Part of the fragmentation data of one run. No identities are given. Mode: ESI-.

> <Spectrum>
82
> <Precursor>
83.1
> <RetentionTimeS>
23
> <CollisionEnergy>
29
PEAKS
82.6;100.0

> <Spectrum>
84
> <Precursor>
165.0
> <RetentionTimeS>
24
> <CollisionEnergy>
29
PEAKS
148.8;100.0
137.0;94.6
101.9;89.9
120.7;79.7
133.0;50.8
135.9;40.3
164.8;35.4
74.7;26.6
73.8;22.6
100.9;19.1

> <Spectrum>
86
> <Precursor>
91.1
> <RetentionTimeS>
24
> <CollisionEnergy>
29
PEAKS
90.8;100.0
89.8;6.4

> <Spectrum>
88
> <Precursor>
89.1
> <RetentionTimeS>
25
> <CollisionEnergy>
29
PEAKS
88.8;100.0

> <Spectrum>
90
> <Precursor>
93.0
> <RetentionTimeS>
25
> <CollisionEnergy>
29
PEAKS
92.7;100.0
91.8;4.8

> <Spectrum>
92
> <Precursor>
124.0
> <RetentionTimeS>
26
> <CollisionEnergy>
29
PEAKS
61.8;100.0
123.8;56.2
79.6;49.7
104.1;9.6
104.8;7.5
59.8;5.3
92.9;4.9

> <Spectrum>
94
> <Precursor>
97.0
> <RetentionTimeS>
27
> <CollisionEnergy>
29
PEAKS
96.7;100.0
52.7;5.0

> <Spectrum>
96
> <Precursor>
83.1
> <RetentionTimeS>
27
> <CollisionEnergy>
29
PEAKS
82.8;100.0

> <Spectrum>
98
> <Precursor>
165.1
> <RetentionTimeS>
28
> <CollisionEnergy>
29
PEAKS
136.8;100.0
120.9;86.6
148.9;82.3
101.8;58.5
102.9;35.4
165.0;34.8
135.9;34.4
73.6;26.7
100.9;25.6
133.0;24.3

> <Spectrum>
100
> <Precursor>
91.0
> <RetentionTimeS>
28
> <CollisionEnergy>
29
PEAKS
90.6;100.0
71.9;0.3
73.1;0.1

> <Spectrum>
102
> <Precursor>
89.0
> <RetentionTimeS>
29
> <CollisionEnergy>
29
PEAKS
70.9;100.0

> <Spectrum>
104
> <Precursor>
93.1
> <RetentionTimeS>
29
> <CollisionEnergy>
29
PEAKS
92.8;100.0
91.8;5.8

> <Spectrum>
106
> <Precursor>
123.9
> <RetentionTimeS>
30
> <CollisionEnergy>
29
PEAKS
61.8;100.0
79.5;67.4
123.9;35.4
103.9;8.3
104.8;8.1
59.9;6.6
105.8;4.2
96.9;4.0
81.7;2.0

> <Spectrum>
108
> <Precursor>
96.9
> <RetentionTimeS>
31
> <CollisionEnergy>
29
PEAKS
96.7;100.0
52.7;4.3

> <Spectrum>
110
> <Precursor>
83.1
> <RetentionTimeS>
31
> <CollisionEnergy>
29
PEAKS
82.8;100.0

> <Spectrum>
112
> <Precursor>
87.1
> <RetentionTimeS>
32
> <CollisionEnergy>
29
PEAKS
86.9;100.0
85.9;7.3

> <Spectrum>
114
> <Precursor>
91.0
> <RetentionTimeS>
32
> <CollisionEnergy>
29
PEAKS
90.9;100.0
90.3;42.2

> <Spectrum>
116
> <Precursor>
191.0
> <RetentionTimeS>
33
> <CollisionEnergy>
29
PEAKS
110.8;100.0
172.7;32.0

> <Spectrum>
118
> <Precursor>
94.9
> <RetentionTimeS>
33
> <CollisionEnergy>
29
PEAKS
94.6;100.0
85.9;5.7
58.6;4.3
63.7;3.7
72.9;0.1

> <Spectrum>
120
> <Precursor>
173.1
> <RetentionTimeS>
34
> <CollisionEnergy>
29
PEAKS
128.8;100.0
110.9;49.3
84.8;2.5

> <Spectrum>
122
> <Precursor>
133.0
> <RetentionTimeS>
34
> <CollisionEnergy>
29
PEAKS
132.8;100.0
114.9;11.6
70.9;0.3

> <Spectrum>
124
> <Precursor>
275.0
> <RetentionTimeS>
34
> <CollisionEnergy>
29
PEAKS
158.9;100.0
157.9;24.2
114.9;7.9
257.0;6.0
160.0;4.5

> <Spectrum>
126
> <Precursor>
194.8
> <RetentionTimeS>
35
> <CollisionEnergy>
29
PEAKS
96.8;100.0

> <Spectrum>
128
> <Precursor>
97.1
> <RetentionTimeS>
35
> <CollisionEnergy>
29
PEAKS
96.9;100.0

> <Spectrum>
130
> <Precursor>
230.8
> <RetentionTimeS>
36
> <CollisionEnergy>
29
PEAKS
132.7;100.0
96.7;61.7

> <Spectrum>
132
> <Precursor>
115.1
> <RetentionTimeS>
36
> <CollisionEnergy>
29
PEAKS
70.8;100.0

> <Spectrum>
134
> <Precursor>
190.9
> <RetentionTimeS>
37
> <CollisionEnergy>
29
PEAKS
110.8;100.0
172.9;30.1
129.0;2.3

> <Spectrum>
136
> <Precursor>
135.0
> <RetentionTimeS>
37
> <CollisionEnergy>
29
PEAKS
134.9;100.0
115.9;6.1
116.9;4.3
88.9;1.4
74.9;1.0

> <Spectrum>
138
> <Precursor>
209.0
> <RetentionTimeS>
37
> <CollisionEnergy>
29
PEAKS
190.9;100.0
134.8;37.5
131.9;6.9
132.9;6.5
164.9;4.0
146.0;3.6
108.8;2.3
173.0;2.2

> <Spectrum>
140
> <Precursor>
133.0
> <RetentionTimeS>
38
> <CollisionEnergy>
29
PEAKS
132.8;100.0
114.7;28.5
87.8;2.2
113.9;1.4

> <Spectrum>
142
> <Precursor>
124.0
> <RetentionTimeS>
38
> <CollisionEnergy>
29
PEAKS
61.7;100.0
79.5;70.3
123.9;21.0
78.4;2.3

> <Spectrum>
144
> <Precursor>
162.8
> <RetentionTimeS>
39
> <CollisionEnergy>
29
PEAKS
117.7;100.0
61.6;60.4
162.7;59.6
118.7;4.9

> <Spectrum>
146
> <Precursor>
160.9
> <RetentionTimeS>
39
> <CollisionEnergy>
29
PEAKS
116.8;100.0
117.8;12.9

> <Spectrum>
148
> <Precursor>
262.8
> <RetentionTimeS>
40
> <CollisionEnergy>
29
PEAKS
162.9;100.0
218.7;95.2
217.5;69.8
161.9;25.7
243.6;12.1
244.7;8.9
200.1;8.3
199.4;4.3
201.0;3.7
161.0;2.9

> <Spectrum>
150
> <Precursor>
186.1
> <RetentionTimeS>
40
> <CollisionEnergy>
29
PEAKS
167.0;100.0
123.9;73.0
168.0;62.8
148.1;56.5
146.9;51.6
166.0;30.2
91.9;29.8
93.0;24.2
91.0;19.0
116.0;18.2

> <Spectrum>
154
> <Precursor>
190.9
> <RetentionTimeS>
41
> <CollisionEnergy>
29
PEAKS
128.8;100.0
146.7;9.2
110.9;2.9
172.9;2.5

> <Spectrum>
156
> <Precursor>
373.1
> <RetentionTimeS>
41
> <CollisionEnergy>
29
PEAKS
185.9;100.0
184.9;48.8
283.1;13.4
311.0;8.5
183.9;7.0
187.1;4.7
309.9;4.7
124.0;4.6
166.9;4.5
211.0;3.4

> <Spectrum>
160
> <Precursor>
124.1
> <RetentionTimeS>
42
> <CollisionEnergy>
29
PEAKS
61.6;100.0
79.6;79.8
123.9;8.6
104.9;6.7
103.9;3.4

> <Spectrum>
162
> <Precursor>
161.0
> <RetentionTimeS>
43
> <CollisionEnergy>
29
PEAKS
116.9;100.0
112.9;3.0
130.9;2.3
160.8;2.2

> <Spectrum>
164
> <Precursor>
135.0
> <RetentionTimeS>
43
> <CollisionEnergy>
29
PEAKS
134.8;100.0
90.8;21.0
117.0;13.0
88.9;5.5
115.9;4.1
74.7;4.0

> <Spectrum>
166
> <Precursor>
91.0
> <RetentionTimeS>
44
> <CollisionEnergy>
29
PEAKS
90.7;100.0
88.8;2.1
70.8;1.2
72.9;0.1

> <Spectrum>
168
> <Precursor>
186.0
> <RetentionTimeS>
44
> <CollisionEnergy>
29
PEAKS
166.8;100.0
168.0;99.7
147.8;47.4
123.9;47.1
146.9;45.4
165.9;36.4
91.9;28.3
115.8;23.5
90.8;22.7
92.9;21.1

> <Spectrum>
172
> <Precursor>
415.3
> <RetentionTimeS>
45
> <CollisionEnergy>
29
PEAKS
235.0;100.0
178.8;87.6
253.0;70.4
305.1;42.7
160.9;32.5
143.0;32.5
397.1;26.4
263.0;25.6
287.1;25.0
322.9;17.8

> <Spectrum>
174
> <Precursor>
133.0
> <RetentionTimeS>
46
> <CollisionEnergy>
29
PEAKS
132.8;100.0
114.8;26.6
88.9;1.1
87.9;0.8

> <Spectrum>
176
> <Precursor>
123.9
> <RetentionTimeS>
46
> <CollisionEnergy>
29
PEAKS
61.7;100.0
79.6;70.7
123.9;12.9
104.9;2.3

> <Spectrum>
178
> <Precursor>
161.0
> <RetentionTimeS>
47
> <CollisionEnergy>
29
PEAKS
116.8;100.0
129.9;2.1

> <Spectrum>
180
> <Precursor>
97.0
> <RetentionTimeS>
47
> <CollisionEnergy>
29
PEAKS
96.8;100.0
52.8;1.8

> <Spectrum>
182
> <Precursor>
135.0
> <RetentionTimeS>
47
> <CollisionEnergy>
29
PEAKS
134.9;100.0
116.9;18.4
90.8;14.2
88.7;10.0
115.9;6.7
74.8;5.6
102.8;1.5
115.0;1.2
86.9;0.5

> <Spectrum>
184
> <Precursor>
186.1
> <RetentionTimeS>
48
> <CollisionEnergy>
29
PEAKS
167.0;100.0
167.9;100.0
123.8;58.3
147.0;43.8
147.9;41.3
165.9;30.1
100.8;24.6
91.8;20.5
90.8;18.0
92.8;16.4

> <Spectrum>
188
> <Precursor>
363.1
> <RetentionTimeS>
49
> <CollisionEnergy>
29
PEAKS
242.9;100.0
302.8;99.5
272.8;12.5

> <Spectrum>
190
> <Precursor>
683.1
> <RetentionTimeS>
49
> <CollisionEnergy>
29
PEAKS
341.1;100.0

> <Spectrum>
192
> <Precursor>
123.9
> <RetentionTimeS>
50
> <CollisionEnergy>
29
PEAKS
61.8;100.0
79.7;79.6
123.8;9.9
78.8;7.5
104.9;3.6
103.9;2.1

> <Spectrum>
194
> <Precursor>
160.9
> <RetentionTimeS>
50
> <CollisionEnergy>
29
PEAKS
116.8;100.0
131.0;2.7
112.9;2.3
160.9;2.1

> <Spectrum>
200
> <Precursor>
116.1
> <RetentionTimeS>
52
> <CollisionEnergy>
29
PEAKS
115.9;100.0
115.0;18.0

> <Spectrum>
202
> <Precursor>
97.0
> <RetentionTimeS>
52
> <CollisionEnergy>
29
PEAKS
96.7;100.0
52.7;2.7

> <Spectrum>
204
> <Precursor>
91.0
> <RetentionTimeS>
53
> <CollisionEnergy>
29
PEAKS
90.8;100.0
89.0;0.9
70.9;0.7
73.0;0.4

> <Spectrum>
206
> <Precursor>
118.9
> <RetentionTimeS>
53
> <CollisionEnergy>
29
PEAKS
118.9;100.0
74.8;52.4
100.7;23.0
73.7;16.4
58.7;6.2
90.9;4.9
88.7;3.1
89.9;2.6
62.0;2.1

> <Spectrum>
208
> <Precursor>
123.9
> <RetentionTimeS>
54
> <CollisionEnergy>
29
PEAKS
61.6;100.0
79.7;72.8
123.9;13.8
104.8;5.3
59.8;2.1
106.0;2.1

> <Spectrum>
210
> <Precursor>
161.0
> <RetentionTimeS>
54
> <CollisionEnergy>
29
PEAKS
116.7;100.0
130.8;2.9
88.8;2.1
160.8;2.1
132.8;2.0

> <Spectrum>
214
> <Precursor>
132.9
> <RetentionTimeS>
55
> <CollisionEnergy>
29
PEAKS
132.8;100.0
114.8;28.3
88.8;1.6
60.9;0.6

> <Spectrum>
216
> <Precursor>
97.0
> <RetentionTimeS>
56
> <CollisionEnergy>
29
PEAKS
96.7;100.0
52.8;2.8
64.0;0.1

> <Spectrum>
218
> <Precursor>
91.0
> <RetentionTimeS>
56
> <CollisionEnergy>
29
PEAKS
90.7;100.0
58.9;0.2
62.9;0.2
75.9;0.1

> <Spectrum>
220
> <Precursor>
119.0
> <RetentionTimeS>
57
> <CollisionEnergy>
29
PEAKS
118.8;100.0
74.7;32.0
100.8;22.1
73.8;9.0
58.6;5.9
89.7;4.0
72.9;3.7
99.7;2.1
88.9;2.0
90.9;1.8

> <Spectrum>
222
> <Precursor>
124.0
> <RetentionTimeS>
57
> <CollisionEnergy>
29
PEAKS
61.7;100.0
79.6;78.8
123.9;16.0
104.8;8.3
104.0;3.5
105.8;2.5
61.1;2.2
91.9;2.2

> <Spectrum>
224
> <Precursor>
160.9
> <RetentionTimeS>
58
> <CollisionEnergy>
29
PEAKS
116.7;100.0
131.0;5.8
160.8;3.9
132.9;3.8
100.8;3.3
96.9;2.6
88.8;2.5
112.9;2.4
73.0;2.0

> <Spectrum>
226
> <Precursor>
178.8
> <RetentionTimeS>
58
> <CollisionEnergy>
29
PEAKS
134.7;100.0
160.9;50.2
142.9;29.8
88.8;15.3
118.9;14.4
112.9;5.3
86.8;4.3
100.9;3.9
130.8;3.6
116.8;2.8

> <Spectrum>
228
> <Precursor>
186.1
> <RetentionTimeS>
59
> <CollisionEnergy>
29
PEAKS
167.9;100.0
167.0;95.1
123.9;68.0
147.9;60.4
146.8;47.0
165.8;35.5
140.8;32.0
92.7;28.2
124.9;21.9
91.8;21.8

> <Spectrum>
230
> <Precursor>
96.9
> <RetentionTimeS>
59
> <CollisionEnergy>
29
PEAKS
96.7;100.0
52.8;2.5

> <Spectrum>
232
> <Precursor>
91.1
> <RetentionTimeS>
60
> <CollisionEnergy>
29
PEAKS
90.8;100.0
89.1;0.8
71.9;0.3
73.0;0.1

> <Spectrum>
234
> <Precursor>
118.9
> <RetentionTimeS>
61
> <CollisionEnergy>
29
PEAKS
118.8;100.0
74.7;45.0
73.9;26.5
100.8;17.8
58.7;8.3
99.8;3.4
71.7;2.3
60.6;2.2
90.9;1.7
92.1;1.6

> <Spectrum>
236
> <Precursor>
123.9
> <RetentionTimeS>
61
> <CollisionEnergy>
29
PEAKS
61.7;100.0
79.6;84.0
123.9;29.4
105.0;8.6
104.1;2.9
59.8;2.5
91.8;2.1

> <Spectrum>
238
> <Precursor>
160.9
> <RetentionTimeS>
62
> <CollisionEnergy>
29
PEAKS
116.8;100.0
130.8;8.2
132.8;5.9
160.8;4.3
96.8;3.2
100.9;3.1
88.9;3.1
143.0;2.1
112.9;2.1

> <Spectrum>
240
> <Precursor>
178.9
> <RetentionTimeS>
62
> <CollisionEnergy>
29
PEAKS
134.8;100.0
160.9;52.8
142.8;28.9
90.8;27.6
88.7;23.8
118.9;17.2
130.9;7.1
112.9;6.2
134.2;6.0
106.6;6.0

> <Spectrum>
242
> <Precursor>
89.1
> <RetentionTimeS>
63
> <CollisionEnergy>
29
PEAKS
88.7;100.0
87.8;17.2

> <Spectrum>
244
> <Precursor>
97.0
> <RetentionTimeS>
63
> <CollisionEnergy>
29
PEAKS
96.6;100.0
52.8;2.8

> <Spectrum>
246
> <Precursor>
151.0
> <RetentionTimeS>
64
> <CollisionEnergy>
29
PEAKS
150.9;100.0
99.8;2.8

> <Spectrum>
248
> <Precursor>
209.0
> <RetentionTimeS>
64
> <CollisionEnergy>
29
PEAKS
190.9;100.0
208.9;82.6

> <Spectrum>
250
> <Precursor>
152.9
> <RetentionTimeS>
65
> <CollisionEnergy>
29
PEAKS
152.9;100.0
51.7;58.6
50.7;22.6
99.9;13.0
100.7;11.4
133.9;2.5
108.9;1.9
132.8;1.8
134.9;1.7
107.9;1.4

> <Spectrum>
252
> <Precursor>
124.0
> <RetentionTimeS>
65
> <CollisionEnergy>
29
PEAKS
61.7;100.0
79.6;69.4
123.8;31.9
104.8;9.8
103.9;3.4
91.8;3.3

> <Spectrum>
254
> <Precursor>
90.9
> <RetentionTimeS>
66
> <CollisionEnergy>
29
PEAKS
90.6;100.0
60.9;0.1

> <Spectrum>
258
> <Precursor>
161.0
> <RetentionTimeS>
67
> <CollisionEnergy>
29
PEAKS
116.8;100.0
130.9;8.3
161.0;7.5
132.9;5.4
100.8;5.2
98.9;3.9
112.8;3.7
88.8;3.5
142.9;2.8
114.9;2.4

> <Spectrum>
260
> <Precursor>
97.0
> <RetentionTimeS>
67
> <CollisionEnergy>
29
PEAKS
96.8;100.0
52.7;2.6
78.9;0.1

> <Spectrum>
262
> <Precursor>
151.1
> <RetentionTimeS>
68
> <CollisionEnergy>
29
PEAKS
150.9;100.0
99.9;21.9
132.9;7.5
118.8;5.7
121.8;4.7
130.9;3.8
131.9;2.2
88.7;2.2
106.8;1.6
136.0;1.5

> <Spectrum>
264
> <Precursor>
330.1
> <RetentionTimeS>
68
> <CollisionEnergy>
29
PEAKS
270.0;100.0
271.1;10.8
225.9;9.2
158.8;4.2
242.0;3.8
197.9;3.1
156.9;2.9
126.7;2.7
286.1;2.2

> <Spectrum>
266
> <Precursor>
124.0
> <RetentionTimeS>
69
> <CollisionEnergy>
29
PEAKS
61.8;100.0
79.8;65.3
123.9;38.6
79.1;13.9
104.8;9.6
91.9;5.3
103.9;4.5
105.9;2.4

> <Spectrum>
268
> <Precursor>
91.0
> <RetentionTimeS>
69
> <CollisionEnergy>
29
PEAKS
90.7;100.0
59.9;0.2

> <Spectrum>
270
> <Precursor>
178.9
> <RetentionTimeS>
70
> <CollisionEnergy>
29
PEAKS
134.7;100.0
160.9;49.1
142.9;30.1
88.7;17.9
118.9;14.7
130.9;7.7
148.9;4.5
112.8;4.1
106.6;3.5
86.9;3.3

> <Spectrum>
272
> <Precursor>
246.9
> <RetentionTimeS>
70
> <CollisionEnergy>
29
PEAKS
203.0;100.0
161.0;39.7

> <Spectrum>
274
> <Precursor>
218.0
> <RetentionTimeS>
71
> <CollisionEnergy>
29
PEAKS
120.7;100.0

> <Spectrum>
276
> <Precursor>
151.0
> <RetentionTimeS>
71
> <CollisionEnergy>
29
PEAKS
132.9;100.0
150.9;75.7
99.9;8.4
133.9;8.1
132.2;4.1
106.8;3.8
121.9;3.6
99.1;3.2
135.8;2.7
118.9;2.4

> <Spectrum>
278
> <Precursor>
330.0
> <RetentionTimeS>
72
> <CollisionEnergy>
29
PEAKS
269.9;100.0
271.1;12.7
225.9;7.3
159.0;3.9
241.9;3.6
198.0;3.6
157.0;3.3
126.8;2.7
151.9;2.3
286.0;2.1

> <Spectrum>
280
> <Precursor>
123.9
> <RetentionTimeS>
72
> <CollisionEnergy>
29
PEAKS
61.7;100.0
79.7;72.8
123.8;23.1
79.0;14.3
104.8;7.9
106.0;2.6

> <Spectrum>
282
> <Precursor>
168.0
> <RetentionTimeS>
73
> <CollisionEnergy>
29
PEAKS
123.8;100.0
147.8;71.0
148.9;3.6
139.0;2.0

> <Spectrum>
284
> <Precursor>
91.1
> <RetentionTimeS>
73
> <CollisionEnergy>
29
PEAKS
90.7;100.0
72.0;0.1

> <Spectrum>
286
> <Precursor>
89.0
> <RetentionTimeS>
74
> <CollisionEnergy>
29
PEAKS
88.8;100.0
87.8;10.1

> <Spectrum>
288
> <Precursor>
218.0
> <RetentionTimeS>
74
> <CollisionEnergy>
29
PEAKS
120.8;100.0
146.0;2.0

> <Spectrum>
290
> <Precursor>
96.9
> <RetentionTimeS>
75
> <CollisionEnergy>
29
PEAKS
96.9;100.0
52.6;3.7

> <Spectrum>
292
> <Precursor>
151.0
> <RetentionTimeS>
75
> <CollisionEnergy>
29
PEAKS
150.9;100.0
132.9;75.7
99.8;12.6
131.7;7.9
121.9;6.1
106.8;5.2
134.0;5.1
118.9;3.7
130.9;3.1
98.7;3.0

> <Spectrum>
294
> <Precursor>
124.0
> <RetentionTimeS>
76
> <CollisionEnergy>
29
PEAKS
61.7;100.0
79.6;64.5
123.9;26.7
79.0;15.1
105.0;10.6
104.0;4.3
91.9;3.4
106.0;2.7

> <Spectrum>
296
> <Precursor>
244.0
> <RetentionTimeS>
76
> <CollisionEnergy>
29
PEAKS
225.9;100.0
164.0;63.4
118.0;56.2
95.9;50.0
226.9;11.8
197.9;8.7
161.9;7.9
181.9;6.2
164.9;5.5
79.9;3.3

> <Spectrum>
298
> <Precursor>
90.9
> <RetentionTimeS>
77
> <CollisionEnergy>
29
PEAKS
90.9;100.0
90.0;17.2

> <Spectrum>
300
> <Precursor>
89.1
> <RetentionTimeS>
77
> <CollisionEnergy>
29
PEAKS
88.8;100.0
74.8;1.1

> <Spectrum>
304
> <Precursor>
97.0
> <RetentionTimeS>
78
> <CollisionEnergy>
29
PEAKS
96.8;100.0
52.7;2.6

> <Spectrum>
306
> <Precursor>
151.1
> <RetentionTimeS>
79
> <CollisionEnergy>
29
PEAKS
150.9;100.0
132.8;23.7
99.8;15.9
118.8;7.2
135.7;6.4
121.8;6.0
130.8;6.0
88.9;4.3
132.0;3.3
107.8;2.4

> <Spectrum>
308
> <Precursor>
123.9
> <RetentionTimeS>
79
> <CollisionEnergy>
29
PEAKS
61.7;100.0
79.8;66.8
123.8;27.2
79.0;18.3
104.8;8.4
103.7;3.3
91.9;2.8
105.8;2.0

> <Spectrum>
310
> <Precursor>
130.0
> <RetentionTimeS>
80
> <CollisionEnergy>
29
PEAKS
130.0;100.0
84.8;3.6
110.9;0.8

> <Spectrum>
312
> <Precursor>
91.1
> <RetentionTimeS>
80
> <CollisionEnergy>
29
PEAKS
90.8;100.0
89.9;15.1

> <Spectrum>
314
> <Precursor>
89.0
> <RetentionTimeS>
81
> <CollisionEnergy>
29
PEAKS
88.8;100.0
70.9;0.4

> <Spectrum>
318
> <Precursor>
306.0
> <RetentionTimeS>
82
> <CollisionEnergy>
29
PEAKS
190.0;100.0
261.1;13.3
286.8;12.2
244.2;12.0
262.1;9.3
188.5;8.1
192.0;7.3
217.1;5.8
114.8;5.6
295.6;5.3

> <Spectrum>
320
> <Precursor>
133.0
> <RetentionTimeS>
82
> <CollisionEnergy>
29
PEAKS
132.8;100.0

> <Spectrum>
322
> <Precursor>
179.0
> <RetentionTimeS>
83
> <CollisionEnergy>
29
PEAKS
133.0;100.0
160.9;28.4
148.8;25.4
134.6;20.4
142.9;14.4
88.8;10.4
118.8;8.3
130.9;4.7
112.9;3.8
86.7;2.5

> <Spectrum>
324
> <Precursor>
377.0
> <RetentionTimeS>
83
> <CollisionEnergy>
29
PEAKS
243.0;100.0

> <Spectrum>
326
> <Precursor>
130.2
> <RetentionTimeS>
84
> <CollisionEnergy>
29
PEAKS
130.0;100.0
129.1;5.4

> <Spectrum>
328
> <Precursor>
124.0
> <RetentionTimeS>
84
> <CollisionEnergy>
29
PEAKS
61.8;100.0
79.5;68.5
123.8;20.2
104.9;7.5
103.8;3.2
105.9;2.1

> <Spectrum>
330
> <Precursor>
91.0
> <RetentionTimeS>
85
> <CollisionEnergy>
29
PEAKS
90.8;100.0
72.0;0.1

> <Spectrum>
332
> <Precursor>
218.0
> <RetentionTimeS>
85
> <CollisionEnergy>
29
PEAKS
87.8;100.0
145.9;6.3

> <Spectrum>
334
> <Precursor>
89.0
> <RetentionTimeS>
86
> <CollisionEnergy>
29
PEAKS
88.8;100.0
87.8;14.8

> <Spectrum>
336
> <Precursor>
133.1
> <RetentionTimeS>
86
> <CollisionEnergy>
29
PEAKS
133.0;100.0
131.8;1.1

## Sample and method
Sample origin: Nicotiana tabacum
Preparation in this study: Lyophilized leaf (6 mg) extracted in methanol with recovery standards on a MicroLab STAR system; split for LC and GC. LC-MS on Thermo LTQ in positive and negative ion modes.
Sample: material: leaf; strain: White Burley; method: LC-MS negative ion mode, Thermo LTQ
Dataset: M-CMV infected Nicotiana tabacum
Accession: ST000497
